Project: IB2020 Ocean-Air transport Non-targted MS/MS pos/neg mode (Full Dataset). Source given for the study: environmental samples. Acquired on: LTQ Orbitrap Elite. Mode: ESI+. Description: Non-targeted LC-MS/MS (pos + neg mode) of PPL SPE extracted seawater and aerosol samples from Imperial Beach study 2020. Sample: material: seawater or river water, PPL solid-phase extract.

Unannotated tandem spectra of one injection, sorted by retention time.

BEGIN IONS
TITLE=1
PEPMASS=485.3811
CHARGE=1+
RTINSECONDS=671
485.3820 100
447.3103 3
304.0851 2
179.2117 3
175.1478 3
151.0790 3
139.0742 2
138.1366 2
124.0433 3
123.0800 3
68.9621 2
67.9988 3
64.9053 2
END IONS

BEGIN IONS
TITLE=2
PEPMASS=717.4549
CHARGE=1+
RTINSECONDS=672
717.4480 100
600.1367 5
489.2434 95
469.2751 58
449.2626 7
443.7600 6
305.7212 6
305.2108 12
304.0075 6
270.9810 6
267.2584 6
261.9107 6
166.9041 9
139.1839 5
136.0663 5
121.0741 6
89.0598 16
END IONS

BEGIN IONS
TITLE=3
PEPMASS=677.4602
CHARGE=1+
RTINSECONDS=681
677.4510 100
505.3469 30
489.3522 35
483.3647 5
467.3702 7
421.2188 29
411.3182 2
395.3347 2
326.4030 2
253.9723 2
249.1097 4
227.1264 8
213.1481 2
211.0938 14
195.0978 11
187.7813 2
183.9927 2
71.9993 2
END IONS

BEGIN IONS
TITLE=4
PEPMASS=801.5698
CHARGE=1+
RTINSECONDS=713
801.5660 100
108.0840 1
104.1067 1
END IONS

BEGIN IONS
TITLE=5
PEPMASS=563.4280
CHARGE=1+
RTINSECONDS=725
563.4266 100
312.1480 1
311.1455 12
END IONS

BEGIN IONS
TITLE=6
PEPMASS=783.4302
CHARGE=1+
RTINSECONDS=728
783.4261 46
556.2220 19
555.2188 100
329.0265 5
273.1789 9
270.9849 11
END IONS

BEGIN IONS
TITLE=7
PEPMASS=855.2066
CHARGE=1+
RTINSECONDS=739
855.2028 100
769.3204 4
629.4126 32
542.1900 4
378.2412 4
371.2180 19
355.2254 7
335.0845 3
297.1820 10
194.8194 4
99.0652 3
62.0706 4
55.9254 3
END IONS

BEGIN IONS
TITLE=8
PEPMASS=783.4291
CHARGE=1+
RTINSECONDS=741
783.4261 49
556.2214 22
555.2183 100
329.0270 5
273.1790 9
270.9843 11
END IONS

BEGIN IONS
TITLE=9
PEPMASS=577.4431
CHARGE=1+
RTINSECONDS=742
577.4426 100
466.3980 2
447.3044 6
436.4474 2
405.2229 20
383.2348 5
325.1608 13
286.7104 2
189.9492 2
76.9258 2
72.0941 2
72.0632 2
66.9822 2
54.0766 2
54.0640 2
END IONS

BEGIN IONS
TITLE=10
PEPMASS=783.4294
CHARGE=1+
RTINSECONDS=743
783.4255 49
556.2209 20
555.2181 100
329.0253 4
273.1789 9
270.9846 11
END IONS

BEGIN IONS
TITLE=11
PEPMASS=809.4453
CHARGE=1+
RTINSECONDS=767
809.4409 82
581.2333 80
555.2177 100
329.0248 11
299.1941 10
273.1795 9
270.9837 21
END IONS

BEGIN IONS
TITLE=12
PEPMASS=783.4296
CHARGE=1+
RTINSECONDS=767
783.4265 40
555.2179 100
329.0264 6
285.2417 5
273.1780 11
270.9846 11
END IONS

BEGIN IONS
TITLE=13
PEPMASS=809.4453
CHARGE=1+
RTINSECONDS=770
809.4398 87
581.2337 89
555.2180 100
329.0252 12
299.1933 11
288.9949 4
273.1791 8
270.9841 22
END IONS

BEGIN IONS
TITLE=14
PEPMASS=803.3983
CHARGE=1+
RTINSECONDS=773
803.3947 80
575.1864 94
555.2178 100
329.0260 12
293.1469 11
273.1785 11
270.9845 24
END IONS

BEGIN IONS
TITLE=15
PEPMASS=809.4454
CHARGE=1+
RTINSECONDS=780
809.4415 78
581.2339 80
555.2186 100
329.0241 12
299.1931 11
273.1777 8
270.9841 18
213.8669 4
END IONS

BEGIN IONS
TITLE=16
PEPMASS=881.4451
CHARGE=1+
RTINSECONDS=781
881.4417 78
606.2316 6
605.2336 74
604.2176 6
603.2186 100
329.0257 16
323.1951 16
321.1771 14
270.9852 22
END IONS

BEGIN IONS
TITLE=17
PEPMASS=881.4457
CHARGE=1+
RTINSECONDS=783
881.4409 83
606.2418 10
605.2336 75
604.2213 14
603.2182 100
329.0261 15
323.1943 17
321.1778 14
288.9962 5
270.9848 26
END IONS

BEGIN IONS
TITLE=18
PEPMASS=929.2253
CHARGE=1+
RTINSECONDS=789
929.2217 100
773.4302 6
537.4584 7
530.6633 6
475.3959 6
424.1444 6
401.7955 6
385.3015 7
349.6877 6
201.7716 6
167.8452 6
152.0263 7
119.0255 6
113.1274 6
106.8446 7
95.9981 7
69.9621 7
60.9604 7
END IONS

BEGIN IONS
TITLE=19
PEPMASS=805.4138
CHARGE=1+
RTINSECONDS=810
805.4094 96
796.2150 4
577.2025 84
555.2184 100
520.2565 5
496.7198 5
332.3375 4
329.0245 13
295.1627 12
288.9951 5
276.9724 5
273.1784 11
270.9851 20
244.0217 4
212.2016 4
197.2303 4
164.8203 4
152.0158 5
END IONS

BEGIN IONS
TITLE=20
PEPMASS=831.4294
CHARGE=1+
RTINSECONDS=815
831.4249 65
603.2180 56
555.2179 100
329.0273 11
321.1792 12
288.9934 5
273.1789 7
270.9844 18
END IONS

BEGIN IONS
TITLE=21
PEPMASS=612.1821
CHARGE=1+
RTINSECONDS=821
420.9916 16
375.0766 19
373.0782 12
357.0666 100
356.0693 39
355.0685 62
303.0186 16
301.0584 33
300.0614 15
299.0607 39
287.0085 17
285.0083 23
241.0909 27
240.0948 18
239.0940 57
221.0837 12
167.0548 30
91.0568 41
END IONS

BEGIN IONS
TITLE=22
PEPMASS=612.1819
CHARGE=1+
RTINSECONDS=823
420.9916 21
375.0770 19
357.0665 100
356.0692 37
355.0686 59
305.0180 10
303.0189 11
301.0581 35
300.0613 19
299.0605 38
287.0089 17
285.0089 21
241.0914 23
240.0949 19
239.0941 52
167.0548 28
114.0729 11
91.0568 36
END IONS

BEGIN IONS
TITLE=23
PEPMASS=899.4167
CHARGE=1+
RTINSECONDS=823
890.2922 6
831.4238 100
719.9863 7
665.8218 6
662.9484 7
603.2182 43
557.4026 6
555.2173 59
345.0206 13
339.6875 7
321.1807 7
281.7815 6
279.3003 6
273.1791 10
270.9841 13
203.7835 6
164.1465 7
51.9975 6
END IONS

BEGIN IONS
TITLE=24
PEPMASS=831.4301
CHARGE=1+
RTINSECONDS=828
831.4260 70
604.2203 12
603.2180 65
556.2209 22
555.2183 100
329.0261 15
321.1784 12
273.1800 9
270.9850 22
END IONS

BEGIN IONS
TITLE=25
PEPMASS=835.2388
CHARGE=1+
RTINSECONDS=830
609.4468 59
361.0253 31
360.0268 34
359.0251 43
358.0652 32
357.0656 58
356.0689 72
355.0682 69
302.0580 21
301.0578 56
300.0605 78
299.0601 100
241.0912 30
240.0942 35
239.0940 89
225.0408 26
167.0548 58
91.0567 34
END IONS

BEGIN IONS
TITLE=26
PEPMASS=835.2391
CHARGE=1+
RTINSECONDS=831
609.4461 100
399.2506 39
361.0251 32
360.0266 33
359.0272 28
358.0670 30
357.0664 60
356.0689 60
355.0687 59
301.0582 43
300.0607 51
299.0608 75
241.0918 25
240.0947 42
239.0942 75
225.0421 27
167.0546 62
91.0571 24
END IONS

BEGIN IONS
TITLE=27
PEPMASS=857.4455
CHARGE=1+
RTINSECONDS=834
857.4404 42
629.2314 22
555.2174 100
347.1930 13
329.0263 9
273.1785 5
270.9848 15
END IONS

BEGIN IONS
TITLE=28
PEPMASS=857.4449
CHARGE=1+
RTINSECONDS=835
857.4406 44
629.2342 23
555.2181 100
347.1942 10
329.0280 9
273.1797 5
270.9854 12
END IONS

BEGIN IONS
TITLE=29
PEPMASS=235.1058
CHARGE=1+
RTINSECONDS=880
235.1048 100
217.1209 3
217.0850 3
207.1368 2
207.0991 2
207.0538 4
193.1216 3
193.0841 2
189.1264 5
189.0902 4
188.9602 2
179.1057 4
175.1479 3
175.1107 5
175.0744 4
151.0744 2
151.0383 49
111.0529 18
END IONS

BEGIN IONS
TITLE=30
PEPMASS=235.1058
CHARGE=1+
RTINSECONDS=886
235.1060 100
217.1189 4
217.0855 4
207.1012 3
207.0535 3
203.0709 2
189.1273 3
189.0906 2
179.1063 3
179.0704 2
175.1120 4
175.0749 3
161.0961 2
151.0747 2
151.0382 49
111.0529 16
END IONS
